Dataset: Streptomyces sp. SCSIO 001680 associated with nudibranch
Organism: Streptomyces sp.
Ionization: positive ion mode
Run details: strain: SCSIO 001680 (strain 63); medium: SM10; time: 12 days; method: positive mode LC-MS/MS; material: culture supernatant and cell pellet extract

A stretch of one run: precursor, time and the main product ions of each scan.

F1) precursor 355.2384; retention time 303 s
++ 5 to 25%: 126.1587	154.1421	164.1603	178.1707	182.1653	192.1825	196.1759	265.2192	337.2306. ++++ over 60%: 355.2375.

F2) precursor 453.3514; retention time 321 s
+ up to 5%: 111.1188	128.1372. ++ 5 to 25%: 182.2010	226.2272	326.2992. +++ 25 to 60%: 210.1883. ++++ over 60%: 453.3490.

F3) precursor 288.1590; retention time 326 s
+ up to 5%: 132.1334	201.1334. ++ 5 to 25%: 161.1251	229.1570. +++ 25 to 60%: 175.1361	244.1765. ++++ over 60%: 288.1583.

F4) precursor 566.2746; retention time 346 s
+ up to 5%: 362.1941. ++ 5 to 25%: 206.1215	303.1679	320.1803. +++ 25 to 60%: 300.2049. ++++ over 60%: 136.1390	144.1409	178.1348	522.2847	566.2723.

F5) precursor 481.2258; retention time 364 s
+ up to 5%: 215.1207. ++ 5 to 25%: 121.0986	295.1631. +++ 25 to 60%: 175.1685. ++++ over 60%: 481.2234.

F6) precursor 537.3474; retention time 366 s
+ up to 5%: 260.2300. ++ 5 to 25%: 202.2005	373.2417. +++ 25 to 60%: 244.2382	390.2667. ++++ over 60%: 422.2894.

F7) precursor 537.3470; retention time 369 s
++ 5 to 25%: 202.2006	373.2397. +++ 25 to 60%: 244.2375	258.2147	390.2649. ++++ over 60%: 422.2883.

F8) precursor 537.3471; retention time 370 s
++ 5 to 25%: 202.1998	242.2231	258.2137	373.2404. +++ 25 to 60%: 244.2374	390.2656. ++++ over 60%: 422.2885.

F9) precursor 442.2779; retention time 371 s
++ 5 to 25%: 147.1145	246.2164	392.2457. +++ 25 to 60%: 179.1299	194.1981	222.1863	264.2243	410.2539	424.2686. ++++ over 60%: 442.2769.

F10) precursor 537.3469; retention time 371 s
+ up to 5%: 260.2301. ++ 5 to 25%: 202.2022	258.2146	373.2415. +++ 25 to 60%: 244.2381	390.2664. ++++ over 60%: 422.2893.

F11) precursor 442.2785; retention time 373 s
++ 5 to 25%: 236.2350	392.2454. +++ 25 to 60%: 179.1297	194.1980	222.1853	246.2172	264.2239	410.2532	424.2679. ++++ over 60%: 442.2770.

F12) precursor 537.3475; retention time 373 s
+ up to 5%: 260.2302. ++ 5 to 25%: 202.2003	242.2214	258.2140	373.2399. +++ 25 to 60%: 244.2373	390.2657. ++++ over 60%: 422.2885.

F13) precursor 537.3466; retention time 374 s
+ up to 5%: 260.2290. ++ 5 to 25%: 202.2009	242.2232	258.2148	373.2415. +++ 25 to 60%: 244.2382	390.2667. ++++ over 60%: 422.2888.

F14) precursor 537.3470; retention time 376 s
++ 5 to 25%: 202.2008	258.2140	373.2417. +++ 25 to 60%: 244.2378	390.2659. ++++ over 60%: 422.2889.

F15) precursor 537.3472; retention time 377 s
++ 5 to 25%: 202.2009	242.2226	258.2145	260.2293	373.2410. +++ 25 to 60%: 244.2379	390.2650. ++++ over 60%: 422.2886.

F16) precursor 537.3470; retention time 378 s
++ 5 to 25%: 202.2008	242.2221	258.2138	373.2408. +++ 25 to 60%: 244.2377	390.2658. ++++ over 60%: 422.2892.

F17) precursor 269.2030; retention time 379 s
++ 5 to 25%: 132.1369	160.1662	200.1859	202.2013	236.1530	244.2379. +++ 25 to 60%: 108.1449	137.1336	147.1140. ++++ over 60%: 116.1429.

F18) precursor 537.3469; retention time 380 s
++ 5 to 25%: 202.2005	242.2222	258.2143	373.2404. +++ 25 to 60%: 244.2377	390.2653. ++++ over 60%: 422.2882.

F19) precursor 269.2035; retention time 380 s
++ 5 to 25%: 120.1505	132.1442	160.1662	202.2001	236.1525	244.2372. +++ 25 to 60%: 137.1336	147.1142	200.1858. ++++ over 60%: 116.1426.

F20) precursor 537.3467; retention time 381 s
+ up to 5%: 230.2250	345.2486. ++ 5 to 25%: 202.2012	258.2147	405.2645. +++ 25 to 60%: 244.2377	373.2411	390.2658. ++++ over 60%: 422.2889.

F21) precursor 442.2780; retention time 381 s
++ 5 to 25%: 147.1145	179.1301	264.2240	296.2249	327.2314	392.2450	410.2535. +++ 25 to 60%: 366.2317	424.2682. ++++ over 60%: 442.2768.

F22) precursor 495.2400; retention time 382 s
+ up to 5%: 229.1312	291.1678. ++ 5 to 25%: 126.1705	138.1176	309.1767. +++ 25 to 60%: 189.1796. ++++ over 60%: 495.2392.

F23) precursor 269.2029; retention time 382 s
++ 5 to 25%: 120.1513	147.1140	160.1660	200.1852	202.2016	244.2386	258.2140. +++ 25 to 60%: 108.1445	137.1341. ++++ over 60%: 116.1431.

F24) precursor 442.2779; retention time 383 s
++ 5 to 25%: 147.1145	189.1112	194.1983	264.2233	347.2281	392.2450	410.2542. +++ 25 to 60%: 366.2312	424.2687. ++++ over 60%: 442.2772.

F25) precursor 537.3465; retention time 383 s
++ 5 to 25%: 202.2011	230.2252	242.2226	258.2143	345.2501	405.2639. +++ 25 to 60%: 244.2379	373.2409	390.2659. ++++ over 60%: 422.2889.

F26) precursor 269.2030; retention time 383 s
++ 5 to 25%: 132.1463	160.1668	200.1853	202.1998	214.1964	236.1535	244.2377. +++ 25 to 60%: 137.1342	147.1152. ++++ over 60%: 116.1429.

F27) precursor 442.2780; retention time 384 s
++ 5 to 25%: 137.1698	147.1142	296.2239	327.2266	350.2080	410.2517. +++ 25 to 60%: 392.2444. ++++ over 60%: 366.2314	424.2678	442.2765.

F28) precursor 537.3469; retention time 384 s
+ up to 5%: 230.2250. ++ 5 to 25%: 202.2011	242.2227	258.2146	373.2405. +++ 25 to 60%: 244.2377	390.2654. ++++ over 60%: 422.2878.

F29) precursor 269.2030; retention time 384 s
++ 5 to 25%: 132.1344	134.1599	160.1654	202.1999	244.2370. +++ 25 to 60%: 108.1448	137.1338	147.1141	200.1857. ++++ over 60%: 116.1428.

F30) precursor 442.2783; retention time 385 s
++ 5 to 25%: 137.1703	264.2235	324.1907	327.2286	350.2075	410.2541. +++ 25 to 60%: 366.2313	392.2445. ++++ over 60%: 424.2685	442.2775.

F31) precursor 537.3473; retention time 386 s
++ 5 to 25%: 202.2004	258.2144	373.2410. +++ 25 to 60%: 244.2380	390.2657. ++++ over 60%: 422.2889.

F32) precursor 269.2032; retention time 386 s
++ 5 to 25%: 120.1508	132.1366	160.1656	202.2003	244.2374. +++ 25 to 60%: 108.1442	137.1336	147.1144	200.1854. ++++ over 60%: 116.1429.

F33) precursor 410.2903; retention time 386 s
++ 5 to 25%: 188.1890	195.1350	230.2258	319.2012. +++ 25 to 60%: 110.1356	291.2086	333.2503	361.2434	376.2520. ++++ over 60%: 393.2646.

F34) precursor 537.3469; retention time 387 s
++ 5 to 25%: 202.2010	258.2149	373.2419. +++ 25 to 60%: 244.2383	390.2663. ++++ over 60%: 422.2895.

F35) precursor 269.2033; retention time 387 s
++ 5 to 25%: 132.1445	146.1557	147.1146	160.1671	200.1863	202.2007	244.2379. +++ 25 to 60%: 108.1449	137.1342. ++++ over 60%: 116.1431.

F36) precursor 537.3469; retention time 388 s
++ 5 to 25%: 202.2007	243.2298	258.2142	373.2415. +++ 25 to 60%: 244.2377	390.2659. ++++ over 60%: 422.2888.

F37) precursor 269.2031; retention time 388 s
++ 5 to 25%: 132.1347	160.1666	200.1856	202.2001	236.1522	244.2371. +++ 25 to 60%: 108.1447	137.1339	147.1146. ++++ over 60%: 116.1431.

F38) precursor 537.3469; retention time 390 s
+ up to 5%: 179.1293. ++ 5 to 25%: 202.2002	243.2296	258.2146	373.2410. +++ 25 to 60%: 244.2377	390.2656. ++++ over 60%: 422.2886.

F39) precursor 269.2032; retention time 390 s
++ 5 to 25%: 132.1339	160.1661	200.1852	202.2005	236.1505	244.2373. +++ 25 to 60%: 108.1447	137.1336	147.1142. ++++ over 60%: 116.1430.

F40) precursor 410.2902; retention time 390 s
++ 5 to 25%: 195.1357	230.2253	236.2344	291.2094	319.2007	376.2523. +++ 25 to 60%: 110.1354	333.2509	361.2423. ++++ over 60%: 393.2642.

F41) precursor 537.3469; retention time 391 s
++ 5 to 25%: 202.2003	243.2298	258.2145	373.2407. +++ 25 to 60%: 244.2382	390.2659. ++++ over 60%: 422.2887.

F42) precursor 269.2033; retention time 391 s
++ 5 to 25%: 132.1346	160.1665	200.1856	202.2002	214.1972	244.2377. +++ 25 to 60%: 108.1449	137.1340	147.1141. ++++ over 60%: 116.1431.

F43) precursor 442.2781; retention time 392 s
++ 5 to 25%: 179.1299	222.1857	264.2242	317.2442	392.2425	410.2528	440.2652. +++ 25 to 60%: 138.1541	424.2686. ++++ over 60%: 442.2772.

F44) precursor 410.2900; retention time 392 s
++ 5 to 25%: 230.2254	236.2350	291.2095	319.2018	376.2514	408.2747. +++ 25 to 60%: 110.1354	333.2503	361.2426. ++++ over 60%: 393.2647.

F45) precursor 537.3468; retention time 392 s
++ 5 to 25%: 202.2004	258.2142	373.2414. +++ 25 to 60%: 244.2383	390.2658. ++++ over 60%: 422.2887.

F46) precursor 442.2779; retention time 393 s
++ 5 to 25%: 94.1132	179.1299	222.1853	246.2164	264.2243	392.2439	410.2540. +++ 25 to 60%: 138.1536	424.2680. ++++ over 60%: 442.2768.

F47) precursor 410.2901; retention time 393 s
++ 5 to 25%: 230.2263	236.2343	291.2086	319.2010	334.2523	376.2520. +++ 25 to 60%: 110.1353	333.2498	361.2411. ++++ over 60%: 393.2648.

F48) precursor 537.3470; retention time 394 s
+ up to 5%: 260.2307. ++ 5 to 25%: 202.2005	242.2224	258.2141	373.2408. +++ 25 to 60%: 244.2376	390.2657. ++++ over 60%: 422.2883.

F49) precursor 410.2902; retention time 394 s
++ 5 to 25%: 230.2238	284.2252	319.1996	334.2521. +++ 25 to 60%: 110.1352	291.2089	333.2492	361.2412	376.2501. ++++ over 60%: 393.2634.

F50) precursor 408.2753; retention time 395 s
++ 5 to 25%: 110.1355	230.2249	291.2092	309.2170. +++ 25 to 60%: 284.2255	333.2496	361.2414	393.2641. ++++ over 60%: 376.2498	408.2741.

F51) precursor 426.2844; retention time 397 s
++ 5 to 25%: 179.1293	226.1098	241.1294	365.2357	394.2603	409.2593	424.2687. ++++ over 60%: 206.1948	248.2325	426.2830.

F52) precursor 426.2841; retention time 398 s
++ 5 to 25%: 179.1298	226.1104	241.1312	365.2369	394.2614	409.2603	424.2687. +++ 25 to 60%: 206.1948. ++++ over 60%: 248.2323	426.2838.

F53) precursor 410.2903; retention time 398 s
++ 5 to 25%: 230.2261	319.2021	326.2303	334.2547	376.2515. +++ 25 to 60%: 110.1358	291.2099	333.2505	361.2435. ++++ over 60%: 393.2657.

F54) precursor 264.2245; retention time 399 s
+ up to 5%: 109.1283. ++ 5 to 25%: 134.1244	148.1359	204.1798. +++ 25 to 60%: 246.2169. ++++ over 60%: 264.2240.

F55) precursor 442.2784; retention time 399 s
++ 5 to 25%: 94.1132	147.1147	214.1362	317.2423	343.2199	392.2465	424.2692. +++ 25 to 60%: 138.1541	410.2538. ++++ over 60%: 442.2781.

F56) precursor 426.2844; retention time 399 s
++ 5 to 25%: 120.1518	318.2263	365.2352	392.2462	394.2597. +++ 25 to 60%: 206.1947	248.2321	424.2692. ++++ over 60%: 426.2834.

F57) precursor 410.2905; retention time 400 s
++ 5 to 25%: 230.2262	319.2004	326.2317	334.2541	408.2741. +++ 25 to 60%: 110.1357	291.2103	333.2510	361.2430. ++++ over 60%: 393.2661.

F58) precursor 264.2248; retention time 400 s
+ up to 5%: 96.1275	150.1505. ++ 5 to 25%: 122.1303	134.1248	204.1806. +++ 25 to 60%: 246.2176. ++++ over 60%: 264.2238.

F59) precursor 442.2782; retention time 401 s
++ 5 to 25%: 94.1131	147.1146	214.1359	343.2184	351.1852	392.2451	424.2701. +++ 25 to 60%: 138.1540	410.2530. ++++ over 60%: 442.2777.

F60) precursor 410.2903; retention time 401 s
++ 5 to 25%: 195.1354	230.2254	235.1574	319.2013	334.2538. +++ 25 to 60%: 110.1354	291.2098	333.2501. ++++ over 60%: 361.2422	393.2648.
